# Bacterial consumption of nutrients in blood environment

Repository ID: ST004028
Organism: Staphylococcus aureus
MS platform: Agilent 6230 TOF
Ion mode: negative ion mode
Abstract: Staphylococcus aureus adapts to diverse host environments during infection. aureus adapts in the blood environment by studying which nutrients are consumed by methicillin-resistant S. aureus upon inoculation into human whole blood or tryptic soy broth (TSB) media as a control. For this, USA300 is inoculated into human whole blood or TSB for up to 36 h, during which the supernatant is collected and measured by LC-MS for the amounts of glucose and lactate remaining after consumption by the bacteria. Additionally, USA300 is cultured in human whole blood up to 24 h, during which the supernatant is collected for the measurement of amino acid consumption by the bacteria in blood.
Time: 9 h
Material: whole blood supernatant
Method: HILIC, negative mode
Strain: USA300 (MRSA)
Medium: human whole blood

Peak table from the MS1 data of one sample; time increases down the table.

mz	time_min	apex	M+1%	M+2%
190.935	17.69	6.8e3	-	-
566.862	17.73	9.7e3	-	-
550.862	17.73	8.9e3	-	-
490.878	17.73	8.1e3	-	-
524.829	17.73	6.5e3	-	-
195.938	17.73	6.3e3	-	-
514.845	17.73	6.2e3	-	-
205.961	17.74	8.3e3	-	-
500.853	17.74	6.8e3	-	-
90.129	17.76	1.6e4	-	-
276.923	17.76	7.4e3	-	-
212.952	17.78	1.1e4	-	-
281.006	17.78	1.1e4	-	-
395.918	17.78	6.9e3	-	-
444.886	17.79	7.8e3	-	-
466.872	17.81	7.6e3	-	-
351.929	17.81	7.5e3	-	-
216.021	17.83	7.5e3	-	-
530.833	17.83	6.4e3	-	-
656.880	17.84	8.6e3	-	-
436.873	17.84	6.4e3	-	-
452.855	17.86	6.6e3	-	-
470.865	17.86	6.3e3	-	-
422.864	17.86	6.0e3	-	-
522.833	17.88	8.1e3	-	-
396.907	17.88	7.2e3	-	-
90.133	17.89	1.4e4	-	-
290.935	17.89	9.6e3	-	-
236.947	17.89	7.7e3	-	-
484.871	17.89	6.8e3	-	-
258.922	17.91	8.6e3	-	-
506.864	17.91	7.4e3	-	-
284.939	17.91	7.3e3	-	-
209.956	17.93	1.8e4	-	-
212.957	17.93	1.1e4	-	-
374.907	17.93	7.9e3	-	-
474.872	17.93	6.3e3	-	-
211.958	17.94	9.9e3	-	-
335.926	17.94	6.4e3	-	-
1038.002	17.96	8.9e3	-	-
281.940	17.98	1.0e4	-	-
358.903	17.98	6.1e3	-	-
368.899	17.99	1.2e4	-	-
360.892	17.99	6.7e3	-	-
318.930	17.99	6.7e3	-	-
514.850	17.99	6.3e3	-	-
424.894	18.01	6.6e3	-	-
214.025	18.01	6.1e3	-	-
212.954	18.03	1.1e4	-	-
470.870	18.03	6.7e3	-	-
362.933	18.04	7.9e3	-	-
440.879	18.06	9.6e3	-	-
464.846	18.06	6.4e3	-	-
190.931	18.08	7.8e3	-	-
462.847	18.08	6.6e3	-	-
326.907	18.08	6.2e3	-	-
308.923	18.09	9.5e3	-	-
284.945	18.09	6.8e3	-	-
338.901	18.09	6.4e3	-	-
336.925	18.09	6.1e3	-	-
90.130	18.11	1.5e4	-	-
354.924	18.11	8.6e3	-	-
346.907	18.13	1.2e4	-	-
396.915	18.14	7.8e3	-	-
518.833	18.14	6.0e3	-	-
258.921	18.16	8.4e3	-	-
454.858	18.16	6.5e3	-	-
484.867	18.16	6.0e3	-	-
116.952	18.16	6.0e3	-	-
209.954	18.18	1.8e4	-	-
196.951	18.18	1.0e4	-	-
294.897	18.18	7.8e3	-	-
466.873	18.18	7.5e3	-	-
294.946	18.18	7.3e3	-	-
116.955	18.18	6.3e3	-	-
362.887	18.19	1.5e4	-	-
212.958	18.19	1.3e4	-	-
506.871	18.21	7.9e3	-	-
268.973	18.21	6.6e3	-	-
306.927	18.23	7.5e3	-	-
360.886	18.23	6.3e3	-	-
155.008	18.26	2.7e4	-	-
582.840	18.26	6.4e3	-	-
196.946	18.28	1.1e4	-	-
490.874	18.28	8.3e3	-	-
489.887	18.28	7.2e3	-	-
486.868	18.31	7.7e3	-	-
90.132	18.33	1.6e4	-	-
474.877	18.33	6.9e3	-	-
360.890	18.33	6.8e3	-	-
290.934	18.34	1.0e4	-	-
294.922	18.34	7.9e3	-	-
486.864	18.34	7.5e3	-	-
454.866	18.34	6.4e3	-	-
318.928	18.34	6.4e3	-	-
111.862	18.36	1.3e4	-	-
456.874	18.36	7.5e3	-	-
195.940	18.36	6.4e3	-	-
400.897	18.36	6.0e3	-	-
362.882	18.39	1.6e4	-	-
284.939	18.39	7.3e3	-	-
236.948	18.39	7.2e3	-	-
582.852	18.41	7.4e3	-	-
460.867	18.43	7.6e3	-	-
514.844	18.43	6.4e3	-	-
289.940	18.44	9.3e3	-	-
506.863	18.44	7.4e3	-	-
422.861	18.44	6.7e3	-	-
362.889	18.46	1.5e4	-	-
281.006	18.46	1.1e4	-	-
446.885	18.46	7.2e3	-	-
524.828	18.46	6.3e3	-	-
276.923	18.48	7.2e3	-	-
195.934	18.48	6.3e3	-	-
335.930	18.49	6.4e3	-	-
352.919	18.51	7.2e3	-	-
209.933	18.53	1.7e4	-	-
362.884	18.53	1.6e4	-	-
250.962	18.53	1.2e4	-	-
484.871	18.53	7.5e3	-	-
502.851	18.53	6.0e3	-	-
550.866	18.56	9.1e3	-	-
582.842	18.56	8.3e3	-	-
506.871	18.56	8.2e3	-	-
209.959	18.58	1.6e4	-	-
656.879	18.58	8.8e3	-	-
396.909	18.58	7.4e3	-	-
352.914	18.59	7.6e3	-	-
522.825	18.59	7.4e3	-	-
456.881	18.59	6.1e3	-	-
90.129	18.61	1.6e4	-	-
466.868	18.61	7.1e3	-	-
444.886	18.63	9.0e3	-	-
354.920	18.63	8.0e3	-	-
500.853	18.63	6.4e3	-	-
252.933	18.63	6.3e3	-	-
211.959	18.66	9.5e3	-	-
352.911	18.68	7.0e3	-	-
195.934	18.68	6.2e3	-	-
294.897	18.69	8.4e3	-	-
294.947	18.69	7.6e3	-	-
530.828	18.73	6.7e3	-	-
212.957	18.74	1.4e4	-	-
1021.615	18.76	1.2e4	-	-
1038.005	18.76	9.6e3	-	-
452.855	18.76	6.6e3	-	-
498.838	18.76	6.4e3	-	-
524.833	18.78	6.0e3	-	-
190.931	18.79	8.0e3	-	-
446.877	18.79	7.1e3	-	-
656.881	18.81	8.7e3	-	-
195.935	18.83	6.7e3	-	-
362.887	18.84	1.5e4	-	-
177.946	18.84	6.4e3	-	-
544.838	18.84	6.0e3	-	-
289.939	18.86	8.4e3	-	-
354.925	18.88	9.0e3	-	-
360.886	18.88	6.8e3	-	-
196.948	18.89	1.1e4	-	-
318.931	18.89	8.0e3	-	-
460.870	18.89	7.7e3	-	-
454.861	18.89	7.5e3	-	-
352.917	18.91	7.9e3	-	-
474.884	18.91	7.2e3	-	-
262.928	18.93	1.0e4	-	-
283.003	18.93	9.1e3	-	-
294.947	18.93	8.8e3	-	-
335.928	18.93	7.2e3	-	-
276.924	18.93	7.0e3	-	-
456.880	18.93	6.4e3	-	-
524.829	18.93	6.4e3	-	-
294.897	18.94	7.5e3	-	-
443.900	18.94	6.2e3	-	-
446.871	18.94	6.1e3	-	-
474.877	18.96	7.5e3	-	-
338.901	18.96	6.4e3	-	-
250.962	18.98	1.0e4	-	-
484.877	18.98	6.1e3	-	-
358.906	18.99	6.2e3	-	-
534.853	18.99	6.1e3	-	-
424.888	19.01	6.8e3	-	-
396.908	19.02	6.7e3	-	-
150.947	19.02	6.1e3	-	-
544.834	19.02	6.0e3	-	-
490.878	19.04	9.1e3	-	-
113.607	19.04	7.0e3	-	-
206.959	19.04	6.9e3	-	-
290.936	19.06	9.7e3	-	-
470.871	19.06	7.3e3	-	-
456.874	19.06	6.2e3	-	-
209.933	19.07	1.8e4	-	-
209.969	19.07	1.6e4	-	-
362.882	19.07	1.5e4	-	-
211.955	19.07	8.7e3	-	-
452.860	19.07	8.1e3	-	-
354.918	19.07	7.6e3	-	-
190.935	19.07	6.8e3	-	-
422.860	19.07	6.3e3	-	-
362.933	19.09	9.2e3	-	-
234.918	19.11	9.3e3	-	-
1035.810	19.11	7.9e3	-	-
129.976	19.11	7.6e3	-	-
190.930	19.12	7.4e3	-	-
460.865	19.12	7.3e3	-	-
446.880	19.12	7.1e3	-	-
462.846	19.12	6.9e3	-	-
240.932	19.14	1.0e4	-	-
336.918	19.14	6.5e3	-	-
346.908	19.16	1.1e4	-	-
294.897	19.19	8.0e3	-	-
443.901	19.19	6.1e3	-	-
90.134	19.21	1.4e4	-	-
482.858	19.21	7.0e3	-	-
346.911	19.22	1.1e4	-	-
211.955	19.22	8.8e3	-	-
322.923	19.22	7.2e3	-	-
195.938	19.24	7.1e3	-	-
454.855	19.24	6.8e3	45	-
116.955	19.24	6.7e3	-	-
1023.558	19.26	6.3e3	-	-
470.874	19.26	6.0e3	-	-
262.929	19.27	9.8e3	-	-
486.869	19.27	8.8e3	-	-
159.061	19.27	6.0e3	-	-
474.883	19.29	7.6e3	-	-
231.955	19.29	6.7e3	-	-
446.872	19.29	6.2e3	-	-
436.875	19.31	7.6e3	-	-
209.969	19.32	1.7e4	-	-
414.891	19.32	8.1e3	-	-
354.921	19.32	8.0e3	-	-
284.948	19.32	7.0e3	-	-
360.890	19.32	6.2e3	-	-
209.933	19.34	1.7e4	-	-
196.945	19.34	1.1e4	-	-
360.885	19.34	7.4e3	-	-
534.857	19.34	6.7e3	-	-
290.932	19.36	9.0e3	-	-
276.926	19.37	7.3e3	-	-
656.869	19.37	6.9e3	-	-
498.839	19.37	6.2e3	-	-
90.129	19.39	1.4e4	-	-
236.949	19.39	7.6e3	-	-
396.909	19.39	7.4e3	-	-
336.924	19.39	6.6e3	-	-
528.842	19.41	6.2e3	-	-
1021.600	19.42	1.2e4	-	-
322.922	19.44	7.0e3	-	-
195.935	19.46	7.6e3	-	-
258.918	19.46	7.5e3	-	-
407.900	19.46	6.5e3	-	-
430.870	19.47	1.2e4	-	-
209.954	19.49	1.7e4	-	-
284.941	19.49	8.4e3	-	-
306.925	19.51	8.6e3	-	-
460.867	19.54	7.5e3	-	-
424.887	19.54	6.6e3	-	-
289.942	19.56	9.3e3	-	-
470.864	19.56	7.5e3	-	-
360.885	19.56	6.8e3	-	-
534.863	19.56	6.0e3	-	-
212.955	19.57	1.3e4	-	-
335.930	19.57	6.9e3	-	-
240.931	19.59	1.2e4	-	-
1038.001	19.59	9.4e3	-	-
318.934	19.59	7.7e3	-	-
338.901	19.61	7.0e3	-	-
358.906	19.61	6.3e3	-	-
252.937	19.62	6.0e3	-	-
289.939	19.64	8.5e3	-	-
312.907	19.64	7.6e3	-	-
236.945	19.64	6.6e3	-	-
128.973	19.66	1.4e4	-	-
396.914	19.66	7.9e3	-	-
205.961	19.66	7.7e3	-	-
258.924	19.66	7.6e3	-	-
446.871	19.66	6.8e3	-	-
317.940	19.67	8.6e3	-	-
294.945	19.67	7.5e3	-	-
175.968	19.67	6.7e3	-	-
506.866	19.69	8.8e3	-	-
258.920	19.69	8.4e3	-	-
452.858	19.71	6.6e3	-	-
582.842	19.72	7.2e3	-	-
532.837	19.72	6.6e3	-	-
468.863	19.74	6.1e3	-	-
1021.636	19.76	1.2e4	-	-
211.956	19.76	1.0e4	-	-
252.934	19.79	6.1e3	-	-
360.886	19.81	7.1e3	-	-
502.847	19.81	6.2e3	-	-
352.913	19.82	8.1e3	-	-
90.134	19.84	1.5e4	-	-
221.956	19.84	7.6e3	-	-
237.949	19.84	6.4e3	-	-
196.947	19.86	1.1e4	-	-
396.908	19.86	6.6e3	-	-
258.919	19.87	7.1e3	-	-
236.949	19.87	6.5e3	-	-
274.948	19.89	1.4e4	-	-
289.941	19.89	8.8e3	-	-
436.877	19.89	8.5e3	-	-
352.918	19.91	8.1e3	-	-
454.860	19.91	7.2e3	-	-
514.852	19.91	6.1e3	-	-
362.933	19.92	9.3e3	-	-
318.934	19.94	7.9e3	-	-
190.933	19.94	7.5e3	-	-
460.866	19.94	7.5e3	-	-
400.893	19.94	6.1e3	-	-
209.970	19.96	1.9e4	-	-
312.905	19.96	8.4e3	-	-
444.888	19.97	8.8e3	-	-
236.945	19.97	6.9e3	-	-
358.903	19.97	5.9e3	-	-
111.859	19.99	1.2e4	-	-
195.940	20.01	9.0e3	-	-
240.928	20.01	9.0e3	-	-
532.832	20.01	7.4e3	-	-
474.878	20.01	7.3e3	-	-
338.897	20.04	6.5e3	-	-
346.905	20.06	1.0e4	-	-
322.918	20.06	6.3e3	-	-
283.004	20.07	9.1e3	-	-
289.942	20.07	8.3e3	-	-
318.929	20.07	7.7e3	-	-
530.836	20.07	5.9e3	-	-
490.875	20.09	8.6e3	-	-
424.890	20.11	6.9e3	-	-
528.838	20.11	6.7e3	-	-
209.933	20.12	1.8e4	-	-
284.943	20.12	7.9e3	-	-
206.958	20.12	7.8e3	-	-
322.923	20.12	7.7e3	-	-
294.946	20.12	7.2e3	-	-
290.998	20.12	6.2e3	-	-
281.005	20.14	1.1e4	-	-
530.829	20.14	7.0e3	-	-
484.874	20.14	6.2e3	-	-
356.914	20.16	1.0e4	-	-
196.947	20.17	1.1e4	-	-
452.857	20.17	8.1e3	43	-
432.869	20.17	7.7e3	-	-
354.925	20.21	8.9e3	-	-
396.911	20.21	8.9e3	-	-
306.924	20.21	8.0e3	-	-
317.939	20.21	7.4e3	-	-
268.972	20.22	6.4e3	-	-
281.941	20.24	1.1e4	-	-
308.923	20.24	8.2e3	-	-
195.935	20.24	7.6e3	-	-
160.973	20.26	1.1e4	-	-
352.917	20.26	7.6e3	-	-
276.923	20.29	7.9e3	-	-
294.917	20.29	7.3e3	-	-
236.948	20.29	6.5e3	-	-
258.921	20.31	7.6e3	-	-
500.858	20.31	6.5e3	-	-
352.912	20.32	8.5e3	-	-
466.870	20.32	7.4e3	-	-
116.951	20.32	6.2e3	-	-
346.908	20.34	1.2e4	-	-
290.930	20.34	1.0e4	-	-
505.881	20.36	6.9e3	-	-
422.859	20.36	6.5e3	-	-
211.954	20.37	9.6e3	-	-
470.871	20.37	8.1e3	-	-
544.836	20.39	6.5e3	-	-
590.804	20.39	6.3e3	-	-
346.911	20.41	1.1e4	-	-
395.917	20.41	9.4e3	-	-
446.879	20.41	7.4e3	-	-
522.832	20.42	8.8e3	-	-
318.932	20.42	7.5e3	-	-
460.869	20.42	7.3e3	-	-
498.841	20.44	6.6e3	-	-
155.008	20.46	2.8e4	-	-
209.956	20.46	1.9e4	-	-
1037.998	20.47	9.7e3	-	-
454.857	20.47	6.4e3	-	-
486.859	20.49	7.4e3	-	-
456.878	20.49	7.1e3	-	-
524.834	20.49	6.6e3	-	-
474.879	20.54	7.6e3	-	-
190.936	20.56	6.1e3	-	-
90.136	20.57	1.5e4	-	-
346.907	20.57	1.1e4	-	-
490.879	20.57	8.7e3	-	-
532.834	20.57	7.6e3	-	-
206.958	20.57	7.4e3	-	-
534.858	20.57	7.1e3	-	-
231.955	20.57	6.1e3	-	-
211.957	20.59	1.1e4	-	-
294.895	20.59	7.9e3	-	-
468.868	20.59	6.2e3	-	-
362.881	20.61	1.5e4	-	-
362.933	20.61	8.9e3	-	-
258.920	20.61	7.5e3	-	-
374.907	20.61	7.3e3	-	-
464.847	20.62	6.7e3	-	-
